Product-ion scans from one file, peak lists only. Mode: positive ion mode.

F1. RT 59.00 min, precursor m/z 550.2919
mz	Intensity
104.106	999
550.291	333
356.292	317
491.212	287
475.243	136
86.095	123
534.314	85
339.266	70
147.115	60
532.317	57

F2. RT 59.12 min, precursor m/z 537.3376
mz	Intensity
184.071	999
537.334	927
519.322	754
104.107	443
105.110	407
361.237	235
185.075	232
502.231	160
520.241	155
361.268	149

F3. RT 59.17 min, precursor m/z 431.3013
mz	Intensity
413.302	999
253.195	319
395.293	283
414.302	259
241.194	194
107.086	176
105.068	174
127.074	163
281.226	160
413.237	144

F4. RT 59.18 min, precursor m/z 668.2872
mz	Intensity
651.277	999
534.264	794
448.224	512
474.242	383
430.214	373
493.251	283
492.214	227
516.248	221
492.256	206
110.070	180

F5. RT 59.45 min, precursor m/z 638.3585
mz	Intensity
638.358	999
462.325	717
461.320	171
511.239	117
621.232	96
377.268	71
287.196	67
545.197	66
546.818	62
470.246	60

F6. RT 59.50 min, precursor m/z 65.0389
mz	Intensity
65.040	999
64.927	195

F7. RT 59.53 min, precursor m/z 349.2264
mz	Intensity
43.055	999
127.073	884
79.054	875
147.117	849
317.202	836
93.071	798
123.117	791
155.084	777
176.114	716
188.115	702

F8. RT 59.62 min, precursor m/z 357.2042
mz	Intensity
357.201	999
93.069	342
247.168	320
80.025	260
236.069	225
205.158	217
100.084	210
179.102	191
227.892	182
217.194	181

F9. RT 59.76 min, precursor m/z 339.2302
mz	Intensity
107.086	999
321.113	959
70.073	909
261.221	884
83.086	807
161.131	793
281.119	737
67.057	715
203.143	678
133.101	671

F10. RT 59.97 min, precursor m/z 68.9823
mz	Intensity
41.039	999
42.033	210

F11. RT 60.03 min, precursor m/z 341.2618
mz	Intensity
201.161	999
135.116	877
71.086	836
95.086	831
147.115	723
145.099	666
213.161	634
215.176	593
159.116	564
121.099	549

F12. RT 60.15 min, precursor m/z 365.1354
mz	Intensity
365.132	999
99.081	108
324.065	103
204.021	102
43.055	101
347.149	96
131.085	95
85.062	94
157.088	81
307.096	80

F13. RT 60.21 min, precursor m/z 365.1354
mz	Intensity
365.140	999
125.099	185
55.061	133
97.106	130
347.255	124
305.156	121
127.083	112
139.117	110
235.975	109
319.265	109

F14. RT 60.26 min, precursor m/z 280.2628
mz	Intensity
149.045	999
150.048	936
56.067	544
55.072	524
69.088	345
81.089	340
95.105	283
67.072	251
235.191	217
57.087	169

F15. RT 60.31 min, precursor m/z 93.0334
mz	Intensity
65.057	999
77.058	867
51.039	724
78.064	474
91.073	443
45.996	362
53.055	266
65.082	64
77.085	33

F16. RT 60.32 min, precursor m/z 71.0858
mz	Intensity
41.054	999
71.086	340
43.070	151
53.956	127
68.983	99
55.071	99
54.050	49
53.021	48

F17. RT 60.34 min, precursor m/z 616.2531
mz	Intensity
598.254	999
599.254	187
302.142	130
301.138	129
543.238	128
525.226	122
299.160	91
313.138	77
329.133	77
497.229	74

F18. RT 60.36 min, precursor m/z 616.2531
mz	Intensity
598.253	999
599.260	256
543.239	203
525.232	168
302.143	141
313.136	89
301.137	85
554.267	75
330.132	61
556.241	61

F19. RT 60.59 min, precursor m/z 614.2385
mz	Intensity
301.117	999
597.232	822
329.110	223
300.109	201
256.120	170
241.094	122
283.105	120
327.131	95
555.219	91
524.204	88

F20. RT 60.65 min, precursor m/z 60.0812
mz	Intensity
44.050	999
45.058	211
60.081	121
43.018	111
44.013	58

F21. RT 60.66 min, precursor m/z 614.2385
mz	Intensity
301.117	999
597.235	816
329.111	252
283.105	235
421.313	176
300.111	152
241.096	132
524.205	121
256.119	107
525.212	95

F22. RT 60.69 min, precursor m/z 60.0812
mz	Intensity
44.050	999
45.058	684
60.082	516
43.019	77
42.034	58
44.374	42

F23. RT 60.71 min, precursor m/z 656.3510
mz	Intensity
374.204	999
276.228	353
356.193	73
404.097	71
357.166	67
305.136	55
462.253	53
120.964	35
480.270	35
416.129	31

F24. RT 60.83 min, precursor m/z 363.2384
mz	Intensity
327.190	999
345.214	805
305.137	690
64.978	673
95.085	595
215.139	590
249.162	586
86.096	575
267.226	569
229.122	562

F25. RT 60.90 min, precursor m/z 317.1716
mz	Intensity
145.100	999
185.094	993
43.054	934
189.161	848
57.071	824
169.101	809
97.100	803
185.124	764
208.922	735
317.171	682

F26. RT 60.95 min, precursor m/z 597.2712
mz	Intensity
597.267	999
311.137	217
297.122	106
312.141	76
556.214	62
276.124	61
580.230	49
421.287	42
209.104	42
184.986	40

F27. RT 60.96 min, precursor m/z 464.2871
mz	Intensity
184.072	999
104.107	513
272.207	289
254.198	208
271.204	131
229.155	87
356.158	66
446.270	59
255.133	59
57.070	48

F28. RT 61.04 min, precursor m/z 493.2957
mz	Intensity
493.290	999
317.241	248
46.067	116
201.126	101
444.157	91
475.350	82
109.100	77
447.187	75
123.076	74
357.191	73

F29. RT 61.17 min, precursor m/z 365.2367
mz	Intensity
365.234	999
100.113	128
348.296	120
215.152	101
283.237	97
91.053	88
209.134	81
131.086	80
319.154	79
111.996	78

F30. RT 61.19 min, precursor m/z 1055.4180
mz	Intensity
1055.411	999
879.384	518
547.193	374
703.353	342
880.379	104
834.412	74
991.978	70
1044.550	55
999.773	50
657.339	48

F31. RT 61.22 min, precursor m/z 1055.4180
mz	Intensity
1055.413	999
879.382	626
547.192	396
703.343	243
880.383	227
887.749	70
1026.906	66
1022.901	44
800.691	44
531.238	42

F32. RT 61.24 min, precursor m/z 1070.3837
mz	Intensity
894.347	999
718.319	712
895.353	519
719.323	398
848.341	370
563.157	334
673.318	333
849.345	324
626.295	280
672.311	227

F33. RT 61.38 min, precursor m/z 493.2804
mz	Intensity
317.243	999
493.274	250
199.021	88
439.279	65
227.122	61
203.107	57
155.047	56
314.214	55
217.026	54
97.100	52

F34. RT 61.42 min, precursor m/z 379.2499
mz	Intensity
265.141	999
123.080	889
343.221	879
361.233	813
281.093	752
79.053	738
139.040	724
153.090	699
81.069	684
211.079	675

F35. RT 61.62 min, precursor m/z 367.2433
mz	Intensity
367.246	999
303.228	405
153.049	347
313.214	321
155.984	304
147.116	300
87.044	276
107.047	270
137.132	265
145.100	264

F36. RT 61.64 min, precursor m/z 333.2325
mz	Intensity
81.069	999
95.087	858
287.204	834
119.084	830
315.230	731
333.232	725
189.163	691
301.211	633
57.034	609
199.110	597

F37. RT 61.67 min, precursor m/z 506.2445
mz	Intensity
506.240	999
488.229	312
470.219	167
104.107	96
489.231	62
447.206	56
413.194	46
468.203	33
442.223	28
486.203	28

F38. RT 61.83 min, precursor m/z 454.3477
mz	Intensity
46.065	999
184.073	281
173.134	104
146.981	100
109.080	83
177.111	83
133.088	81
165.160	81
408.144	74
133.099	73

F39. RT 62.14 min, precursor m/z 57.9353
mz	Intensity
57.935	999
42.035	120
43.042	73
41.041	17

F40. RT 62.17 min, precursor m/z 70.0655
mz	Intensity
70.065	999
54.033	179
42.042	133
44.269	25

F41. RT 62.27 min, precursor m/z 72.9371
mz	Intensity
72.938	999
55.935	916
44.051	128
44.999	73
41.014	44
55.018	42
42.035	33

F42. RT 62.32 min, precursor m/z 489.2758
mz	Intensity
412.200	999
321.166	566
489.278	314
430.206	263
411.195	193
104.107	189
303.151	179
447.203	130
410.185	114
413.195	85

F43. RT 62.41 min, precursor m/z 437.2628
mz	Intensity
437.262	999
237.124	98
303.117	90
109.100	77
223.021	76
153.089	73
271.128	70
285.032	69
321.143	64
189.988	63

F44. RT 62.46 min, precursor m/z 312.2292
mz	Intensity
46.066	999
98.984	392
155.046	38
169.061	31

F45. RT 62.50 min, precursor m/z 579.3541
mz	Intensity
289.153	999
313.187	159
290.156	70
139.955	40
100.110	38
441.201	38
280.030	34
543.287	33
301.136	32
561.335	31

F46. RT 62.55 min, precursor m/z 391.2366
mz	Intensity
391.240	999
192.991	442
91.054	339
219.175	307
345.174	304
57.070	268
281.092	257
277.141	244
179.103	233
346.153	223

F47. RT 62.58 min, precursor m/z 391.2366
mz	Intensity
100.112	999
92.981	968
199.147	958
199.114	873
274.181	835
159.999	777
239.137	774
109.100	769
359.125	766
146.066	750

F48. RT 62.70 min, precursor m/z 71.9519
mz	Intensity
71.954	999
42.037	254
44.051	247
55.960	212
57.059	146
55.937	144
56.052	138
55.057	96
69.057	86
53.041	58

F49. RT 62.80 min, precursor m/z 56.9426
mz	Intensity
56.943	999
40.028	216
41.042	158
41.026	144
42.034	72

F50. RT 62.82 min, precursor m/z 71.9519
mz	Intensity
42.035	999
44.051	874
71.953	846
56.050	253
57.058	203
55.957	186
55.935	157
43.019	58

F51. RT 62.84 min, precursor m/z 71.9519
mz	Intensity
71.953	999
44.050	520
55.958	175
42.036	148
55.936	118
43.951	84
57.074	68
57.060	67
41.040	54
56.049	53

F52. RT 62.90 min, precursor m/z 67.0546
mz	Intensity
41.039	999
67.054	344
40.019	122

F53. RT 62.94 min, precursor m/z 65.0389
mz	Intensity
65.037	999
65.001	856
65.263	65
65.073	29

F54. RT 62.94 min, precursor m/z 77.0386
mz	Intensity
58.995	999
46.988	890
51.024	401
48.976	284
47.017	49
59.025	47

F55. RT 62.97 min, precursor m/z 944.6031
mz	Intensity
944.598	999
495.287	744
494.284	666
472.301	142
496.284	70
155.081	63
796.122	55
921.449	55
940.290	53
366.139	51

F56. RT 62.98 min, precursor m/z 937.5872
mz	Intensity
937.583	999
488.275	991
489.282	77
60.045	50
935.465	49
847.456	45
919.086	44
104.108	44
927.753	39
863.102	35

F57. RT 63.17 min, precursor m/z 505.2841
mz	Intensity
329.242	999
469.328	111
217.028	111
423.902	97
102.067	79
123.080	77
184.072	73
487.286	70
461.322	70
273.183	66

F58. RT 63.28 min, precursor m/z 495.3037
mz	Intensity
495.305	999
319.260	664
320.263	120
199.017	105
399.278	88
186.080	81
197.074	80
205.121	73
293.168	72
174.979	69

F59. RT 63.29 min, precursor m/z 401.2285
mz	Intensity
401.231	999
256.261	152
271.201	149
111.079	132
153.083	106
123.077	92
264.160	84
97.103	80
97.068	71
337.267	71

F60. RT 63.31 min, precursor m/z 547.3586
mz	Intensity
547.360	999
274.083	122
237.230	112
98.988	106
299.138	100
86.095	90
184.073	77
89.061	73
206.099	69
530.725	67

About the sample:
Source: Homo sapiens
Instrument: 6545 Q-TOF LC/MS
Study: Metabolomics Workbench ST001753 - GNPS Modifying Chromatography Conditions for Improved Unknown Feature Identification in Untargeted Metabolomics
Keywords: GNPS
Accession: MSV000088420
